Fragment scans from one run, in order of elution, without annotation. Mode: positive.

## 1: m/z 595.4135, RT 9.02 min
(81.0705;37)
(93.0703;68)
(95.0859;35)
(105.0702;55)
(107.0859;66)
(119.0858;100)
(121.1014;70)
(131.0856;61)
(133.1013;48)
(145.1012;76)
(157.1012;55)
(159.1169;38)
(171.1168;32)
(173.1325;52)

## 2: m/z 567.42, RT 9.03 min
(93.0703;72)
(95.0860;42)
(105.0702;60)
(107.0859;67)
(109.1015;42)
(119.0858;100)
(121.1014;70)
(131.0858;75)
(133.1014;50)
(143.0856;43)
(145.1013;84)
(157.1013;62)
(159.1170;46)
(173.1325;53)

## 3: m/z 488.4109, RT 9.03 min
(57.0706;13)
(60.0450;4)
(69.0706;4)
(71.0862;10)
(81.0705;5)
(85.1017;7)
(95.0860;3)
(149.0961;8)
(165.0911;100)
(166.0943;6)
(177.0911;14)
(179.1066;3)
(191.1068;6)
(205.1226;5)

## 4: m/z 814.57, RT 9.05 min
(64.0018;3)
(435.2569;2)
(447.2168;4)
(448.2211;2)
(461.2340;7)
(462.2379;5)
(507.2775;9)
(508.2789;4)
(534.2631;26)
(535.2703;100)
(536.2736;51)
(537.2766;5)

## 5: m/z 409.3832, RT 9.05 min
(69.0705;59)
(81.0704;85)
(83.0861;30)
(95.0860;100)
(107.0859;48)
(109.1015;85)
(121.1013;47)
(123.1170;48)
(133.1012;27)
(135.1169;43)
(137.1327;29)
(147.1168;28)
(149.1326;40)
(161.1324;30)

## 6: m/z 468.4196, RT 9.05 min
(69.0705;68)
(81.0704;100)
(89.0601;25)
(93.0704;52)
(95.0859;56)
(105.0702;19)
(107.0859;51)
(109.1016;40)
(110.0968;67)
(119.0858;24)
(121.1014;34)
(133.1011;17)
(135.1169;30)
(147.1169;17)

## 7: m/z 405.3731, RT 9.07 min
(57.0706;45)
(69.0704;27)
(71.0861;38)
(83.0860;29)
(97.1016;23)
(139.0753;100)
(151.1120;33)
(153.0909;31)
(167.1066;52)
(181.1223;81)
(195.1380;82)
(209.1536;53)
(223.1695;36)
(405.3729;56)

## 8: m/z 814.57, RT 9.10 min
(81.0704;2)
(95.0861;2)
(435.2549;2)
(447.2166;4)
(448.2190;2)
(461.2339;8)
(462.2389;6)
(507.2780;9)
(508.2788;4)
(534.2629;25)
(535.2706;100)
(536.2742;50)
(537.2766;6)

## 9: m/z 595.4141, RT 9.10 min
(81.0704;35)
(93.0704;42)
(95.0860;28)
(105.0703;53)
(107.0859;39)
(109.1016;29)
(119.0858;69)
(121.1014;100)
(131.0858;34)
(133.1015;44)
(145.1013;59)
(157.1013;44)
(159.1168;26)
(173.1326;32)

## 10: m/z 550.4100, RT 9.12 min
(81.0704;38)
(93.0704;43)
(105.0702;56)
(107.0859;42)
(109.1015;27)
(119.0858;75)
(121.1013;100)
(131.0855;29)
(133.1013;52)
(145.1013;54)
(157.1012;34)
(159.1169;29)
(171.1168;23)
(173.1325;24)

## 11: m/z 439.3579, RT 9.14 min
(69.0705;43)
(81.0705;32)
(95.0860;76)
(107.0858;31)
(109.1015;82)
(121.1014;36)
(123.1171;44)
(133.1013;39)
(159.1168;32)
(191.1794;32)
(229.1953;100)
(269.2265;60)
(283.2420;52)
(341.2477;81)

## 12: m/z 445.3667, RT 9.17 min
(55.0550;29)
(57.0706;66)
(69.0705;94)
(71.0862;47)
(81.0704;54)
(83.0860;70)
(85.1017;29)
(95.0859;42)
(97.1016;49)
(109.1015;33)
(111.1171;28)
(139.0754;100)
(151.0754;34)
(165.0911;60)

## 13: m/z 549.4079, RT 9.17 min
(81.0704;40)
(93.0703;52)
(95.0859;33)
(105.0701;52)
(107.0857;48)
(109.1016;27)
(119.0857;72)
(121.1013;100)
(131.0856;26)
(133.1015;46)
(143.0852;24)
(145.1013;56)
(157.1014;40)
(159.1168;22)

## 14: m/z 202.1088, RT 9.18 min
(79.0295;5)
(93.0450;5)
(119.0606;4)
(120.0558;15)
(121.0635;3)
(134.0715;3)
(145.1013;3)
(147.1165;2)
(159.1171;5)
(161.0822;100)
(162.0870;4)
(179.0929;6)
(202.1094;10)

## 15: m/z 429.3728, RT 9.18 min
(57.0705;18)
(71.0860;15)
(81.0702;6)
(85.1015;9)
(95.0859;6)
(149.0958;11)
(163.1114;16)
(165.0907;100)
(166.0943;6)
(175.1110;4)
(177.0909;13)
(191.1063;13)
(205.1221;12)
(219.1381;5)

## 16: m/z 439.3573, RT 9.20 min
(69.0706;55)
(81.0704;56)
(95.0859;100)
(107.0859;55)
(109.1015;97)
(121.1014;66)
(123.1170;61)
(133.1013;58)
(135.1172;44)
(191.1799;39)
(229.1949;79)
(269.2266;63)
(283.2414;49)
(341.2477;71)

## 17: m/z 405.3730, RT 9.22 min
(57.0706;32)
(71.0861;29)
(85.1016;20)
(93.0702;58)
(95.0859;48)
(111.0807;41)
(139.0753;100)
(153.0908;49)
(167.1064;32)
(181.1221;34)
(195.1378;29)
(209.1533;20)
(223.1688;16)
(405.3732;48)

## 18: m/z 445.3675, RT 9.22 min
(55.0549;34)
(57.0706;75)
(69.0705;92)
(71.0861;53)
(81.0704;56)
(83.0859;77)
(95.0858;59)
(97.1015;47)
(109.1014;34)
(111.1170;29)
(139.0753;100)
(151.0752;37)
(165.0909;56)
(203.1063;35)

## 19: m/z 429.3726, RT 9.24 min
(57.0706;21)
(63.9538;6)
(71.0861;15)
(81.0703;7)
(85.1016;9)
(95.0860;7)
(149.0960;12)
(163.1115;16)
(165.0909;100)
(166.0942;7)
(175.1115;6)
(177.0911;15)
(191.1065;13)
(205.1222;13)

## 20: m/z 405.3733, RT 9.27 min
(57.0706;27)
(71.0862;25)
(85.1016;18)
(93.0703;50)
(95.0858;43)
(111.0807;37)
(139.0753;100)
(153.0909;46)
(167.1066;32)
(181.1223;27)
(195.1379;23)
(209.1536;18)
(223.1690;10)
(405.3724;40)

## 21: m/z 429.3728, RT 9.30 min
(57.0705;19)
(71.0860;17)
(81.0704;5)
(85.1016;8)
(95.0858;6)
(149.0959;11)
(163.1115;15)
(165.0908;100)
(166.0940;6)
(175.1115;6)
(177.0907;15)
(191.1063;13)
(205.1219;13)
(219.1379;6)

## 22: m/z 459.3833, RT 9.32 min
(57.0706;12)
(63.9382;10)
(69.0705;18)
(71.0861;8)
(83.0860;12)
(95.0860;6)
(97.1015;6)
(149.0960;7)
(165.0910;100)
(166.0945;6)
(177.0914;8)
(191.1064;7)
(193.0861;25)
(203.1068;13)

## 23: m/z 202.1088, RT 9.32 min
(63.9013;7)
(63.9051;4)
(79.0296;6)
(93.0451;5)
(95.0861;4)
(120.0559;16)
(121.0641;6)
(134.0712;5)
(145.1012;5)
(159.1169;4)
(161.0822;100)
(162.0869;5)
(179.0925;6)
(202.1105;13)

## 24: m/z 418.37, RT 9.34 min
(57.0706;7)
(122.0730;5)
(150.0676;68)
(151.0752;100)
(152.0789;53)
(153.0798;10)
(163.0753;5)
(164.0800;5)
(177.0911;5)
(178.0945;5)
(191.1067;31)
(192.1100;27)
(193.1125;4)
(418.3720;8)

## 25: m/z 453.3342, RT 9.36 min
(187.0364;100)
(188.0430;11)
(318.7929;3)
(336.8022;3)
(453.3333;26)

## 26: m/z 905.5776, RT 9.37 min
(493.2252;7)
(494.2254;4)
(507.2408;4)
(526.2579;3)
(553.2511;3)
(566.2531;4)
(567.2604;88)
(568.2625;20)
(595.2545;18)
(596.2586;6)
(609.2684;3)
(626.2739;28)
(627.2811;100)
(628.2844;21)

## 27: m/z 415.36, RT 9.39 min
(57.0707;9)
(69.0707;3)
(71.0863;6)
(85.1019;3)
(95.0861;3)
(135.0809;4)
(149.0964;5)
(150.0678;16)
(151.0756;100)
(152.0801;5)
(163.0757;4)
(177.0913;22)
(191.1070;23)
(205.1226;8)

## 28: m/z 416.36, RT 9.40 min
(57.0707;6)
(69.0707;3)
(71.0863;5)
(149.0964;4)
(150.0679;28)
(151.0757;100)
(152.0797;10)
(163.0755;4)
(177.0914;13)
(178.0952;3)
(191.1070;26)
(192.1103;3)
(205.1225;5)
(416.3656;8)

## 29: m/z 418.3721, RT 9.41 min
(57.0706;4)
(71.0862;4)
(122.0728;4)
(150.0676;42)
(151.0755;100)
(152.0787;56)
(153.0818;8)
(164.0813;3)
(165.0894;3)
(177.0909;4)
(178.0944;5)
(191.1066;23)
(192.1101;20)
(418.3746;11)

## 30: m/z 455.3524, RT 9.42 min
(63.9098;17)
(95.0860;12)
(109.1016;12)
(133.1014;9)
(199.1484;25)
(201.1642;11)
(213.1640;25)
(217.1589;100)
(218.1617;12)
(231.1747;31)
(267.2104;13)
(299.2384;9)
(437.3427;21)
(455.3527;95)

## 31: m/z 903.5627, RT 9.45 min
(465.2289;13)
(466.2348;9)
(493.2621;15)
(503.2445;64)
(504.2482;15)
(521.2551;36)
(537.2502;87)
(538.2571;100)
(539.2614;18)
(547.2335;19)
(565.2439;59)
(566.2473;15)
(607.2540;14)
(625.2659;9)

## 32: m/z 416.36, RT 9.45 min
(57.0706;6)
(63.9508;3)
(71.0861;5)
(85.1017;3)
(135.0804;3)
(149.0962;3)
(150.0676;36)
(151.0754;100)
(152.0797;10)
(163.0751;4)
(177.0910;11)
(191.1067;31)
(205.1226;5)
(416.3650;9)

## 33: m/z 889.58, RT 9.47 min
(486.2391;25)
(503.2435;19)
(504.2479;30)
(515.2427;22)
(516.2473;35)
(531.2392;55)
(532.2425;100)
(533.2459;31)
(549.2476;18)
(550.2531;28)
(559.2337;27)
(560.2375;54)
(561.2408;17)
(592.2632;31)

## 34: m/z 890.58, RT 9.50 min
(486.2389;29)
(504.2476;37)
(505.2521;32)
(516.2485;37)
(517.2516;34)
(531.2408;36)
(532.2430;100)
(533.2462;95)
(550.2534;30)
(551.2576;25)
(560.2377;53)
(561.2416;54)
(592.2642;29)
(593.2667;36)

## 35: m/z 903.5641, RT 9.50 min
(465.2288;13)
(466.2361;12)
(493.2638;16)
(503.2448;72)
(504.2486;18)
(521.2556;38)
(537.2503;80)
(538.2573;100)
(539.2612;18)
(547.2344;24)
(565.2448;72)
(566.2488;19)
(607.2548;16)
(625.2662;10)

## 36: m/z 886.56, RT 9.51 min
(459.2164;6)
(475.2104;9)
(485.2339;22)
(503.2445;33)
(515.2448;32)
(521.2596;11)
(531.2396;100)
(541.2235;9)
(547.2333;7)
(548.2413;8)
(549.2500;23)
(559.2343;52)
(591.2605;33)
(609.2708;13)

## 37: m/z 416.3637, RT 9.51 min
(57.0706;6)
(69.0704;3)
(71.0861;5)
(85.1016;3)
(95.0859;3)
(150.0675;39)
(151.0753;100)
(152.0798;8)
(163.0754;5)
(177.0909;11)
(191.1065;31)
(192.1097;4)
(205.1220;4)
(416.3646;9)

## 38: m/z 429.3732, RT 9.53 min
(57.0706;23)
(71.0861;15)
(81.0704;6)
(85.1017;9)
(95.0860;7)
(149.0961;11)
(163.1117;19)
(165.0911;100)
(166.0945;7)
(175.1118;6)
(177.0911;16)
(191.1067;15)
(205.1223;13)
(219.1382;6)

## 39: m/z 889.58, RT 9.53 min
(486.2397;24)
(503.2440;22)
(504.2481;32)
(515.2441;22)
(516.2479;32)
(531.2396;54)
(532.2428;100)
(533.2460;32)
(549.2482;19)
(550.2535;27)
(559.2341;29)
(560.2374;57)
(561.2404;18)
(592.2638;33)

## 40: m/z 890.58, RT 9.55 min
(486.2375;27)
(504.2463;35)
(505.2508;30)
(516.2460;38)
(517.2495;31)
(531.2383;38)
(532.2414;100)
(533.2444;95)
(550.2507;27)
(551.2552;26)
(560.2360;50)
(561.2391;57)
(592.2622;27)
(593.2651;32)

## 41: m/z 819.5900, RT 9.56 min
(74.0967;10)
(95.0859;2)
(107.0853;2)
(121.1008;3)
(133.1003;2)
(187.0363;55)
(188.0399;3)
(395.2936;3)
(396.2939;2)
(637.5236;3)
(655.5410;100)
(656.5436;30)
(671.5298;9)
(819.5991;13)

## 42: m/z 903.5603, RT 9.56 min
(465.2284;12)
(493.2649;15)
(503.2447;76)
(504.2501;19)
(519.2397;15)
(521.2554;41)
(537.2502;75)
(538.2571;100)
(539.2609;19)
(547.2333;29)
(565.2442;84)
(566.2475;25)
(607.2540;21)
(625.2662;12)

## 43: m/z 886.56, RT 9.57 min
(459.2173;7)
(475.2102;10)
(485.2336;22)
(503.2442;35)
(515.2441;32)
(521.2596;12)
(531.2390;100)
(541.2232;9)
(547.2331;10)
(548.2405;9)
(549.2495;25)
(559.2336;52)
(591.2598;35)
(609.2702;14)

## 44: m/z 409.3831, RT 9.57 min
(69.0704;19)
(81.0703;64)
(83.0860;10)
(95.0858;100)
(107.0857;22)
(109.1013;44)
(121.1013;23)
(123.1169;31)
(135.1167;24)
(137.1324;83)
(147.1166;12)
(149.1323;17)
(161.1323;12)
(163.1480;11)

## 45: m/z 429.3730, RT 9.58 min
(57.0706;19)
(71.0862;15)
(81.0704;6)
(85.1017;8)
(95.0860;6)
(149.0962;12)
(163.1118;18)
(165.0910;100)
(166.0944;7)
(175.1120;8)
(177.0911;14)
(191.1066;14)
(205.1223;12)
(219.1377;6)

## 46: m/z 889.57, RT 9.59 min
(486.2397;23)
(503.2440;23)
(504.2484;34)
(515.2436;23)
(516.2478;34)
(531.2398;58)
(532.2427;100)
(533.2463;31)
(549.2481;21)
(550.2538;27)
(559.2347;31)
(560.2375;56)
(561.2402;19)
(592.2639;32)

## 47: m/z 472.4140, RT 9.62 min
(57.0706;25)
(69.0706;17)
(71.0862;18)
(83.0860;14)
(85.1018;12)
(97.1015;11)
(135.0807;11)
(147.0805;12)
(149.0961;23)
(152.1070;13)
(164.1070;54)
(165.0911;93)
(194.1177;100)
(206.1176;88)

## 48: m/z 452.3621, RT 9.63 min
(60.9643;3)
(108.0364;2)
(169.0533;3)
(186.0653;56)
(187.0367;100)
(187.0697;4)
(188.0411;6)
(209.7652;2)
(295.3260;3)
(303.0449;3)
(308.8059;4)
(318.7923;6)
(336.8035;5)
(452.3629;54)

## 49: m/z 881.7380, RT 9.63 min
(186.0653;17)
(187.0365;6)
(452.3628;100)
(453.3672;14)

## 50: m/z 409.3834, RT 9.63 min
(69.0706;18)
(81.0705;65)
(83.0860;14)
(95.0860;100)
(107.0859;20)
(109.1015;38)
(121.1013;23)
(123.1171;29)
(135.1172;20)
(137.1326;75)
(141.0548;41)
(142.0581;18)
(147.1165;13)
(149.1329;22)

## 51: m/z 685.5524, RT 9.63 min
(81.0465;5)
(81.0706;5)
(108.0549;9)
(160.0865;36)
(176.1166;12)
(196.7920;5)
(207.8307;5)
(228.1460;8)
(260.1731;6)
(261.1833;7)
(329.2433;8)
(449.3415;7)
(517.4025;8)
(685.5533;100)

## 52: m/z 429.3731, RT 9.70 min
(57.0706;20)
(71.0861;15)
(85.1017;10)
(95.0859;8)
(149.0960;12)
(163.1117;17)
(164.0829;7)
(165.0910;100)
(166.0945;6)
(175.1119;7)
(177.0910;14)
(191.1065;14)
(205.1223;13)
(219.1385;6)

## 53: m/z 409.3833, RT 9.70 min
(69.0706;17)
(81.0704;53)
(83.0861;13)
(93.0703;13)
(95.0859;100)
(107.0857;20)
(109.1015;47)
(121.1012;30)
(123.1170;28)
(135.1168;22)
(137.1325;69)
(141.0545;15)
(149.1327;19)
(163.1478;15)

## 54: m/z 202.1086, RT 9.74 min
(68.0499;3)
(79.0295;5)
(93.0451;5)
(120.0557;15)
(121.0633;3)
(133.1009;3)
(134.0713;4)
(145.1013;3)
(159.1165;4)
(161.0820;100)
(162.0872;4)
(175.0981;2)
(179.0927;5)
(202.1088;12)

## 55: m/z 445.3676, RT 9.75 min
(55.0549;25)
(57.0705;70)
(69.0704;75)
(71.0861;48)
(81.0703;42)
(83.0859;66)
(85.1015;26)
(95.0858;45)
(97.1014;39)
(109.1013;26)
(137.0595;31)
(139.0751;100)
(151.0752;24)
(165.0908;28)

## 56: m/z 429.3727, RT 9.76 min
(57.0705;18)
(71.0860;13)
(81.0702;6)
(85.1015;7)
(95.0858;6)
(149.0956;9)
(163.1114;16)
(164.0827;9)
(165.0906;100)
(166.0941;5)
(177.0906;12)
(191.1062;13)
(205.1218;13)
(219.1376;5)

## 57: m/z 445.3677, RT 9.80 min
(57.0705;62)
(69.0704;90)
(71.0861;49)
(81.0703;60)
(83.0860;74)
(93.0702;26)
(95.0858;49)
(97.1014;53)
(107.0858;26)
(109.1014;31)
(111.1170;27)
(137.0596;27)
(139.0752;100)
(165.0908;40)

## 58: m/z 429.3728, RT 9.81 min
(57.0705;18)
(71.0859;14)
(81.0702;4)
(85.1015;8)
(95.0855;6)
(149.0957;10)
(163.1113;14)
(164.0829;10)
(165.0906;100)
(166.0938;7)
(175.1115;7)
(177.0906;13)
(191.1062;13)
(205.1217;12)

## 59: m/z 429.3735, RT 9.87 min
(57.0706;17)
(71.0861;12)
(85.1017;7)
(95.0859;5)
(149.0961;9)
(163.1118;14)
(164.0832;10)
(165.0910;100)
(166.0944;5)
(175.1118;5)
(177.0910;13)
(191.1066;12)
(205.1222;14)
(219.1378;5)

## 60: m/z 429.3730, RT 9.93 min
(57.0706;17)
(71.0861;13)
(81.0704;5)
(85.1016;7)
(95.0859;6)
(149.0961;11)
(163.1116;16)
(164.0830;8)
(165.0909;100)
(166.0943;5)
(177.0909;12)
(191.1065;14)
(205.1221;13)
(219.1381;6)

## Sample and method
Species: Euphorbiaceae
Acquired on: Q-Exactive Plus
Preparation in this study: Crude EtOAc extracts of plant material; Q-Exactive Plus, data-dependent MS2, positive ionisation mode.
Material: plant crude extract
Method: Q-Exactive Plus, ddMS2, positive mode
Extract: ethyl acetate
Setting: New Caledonia
Title: New Caledonian Euphorbiaceae part1
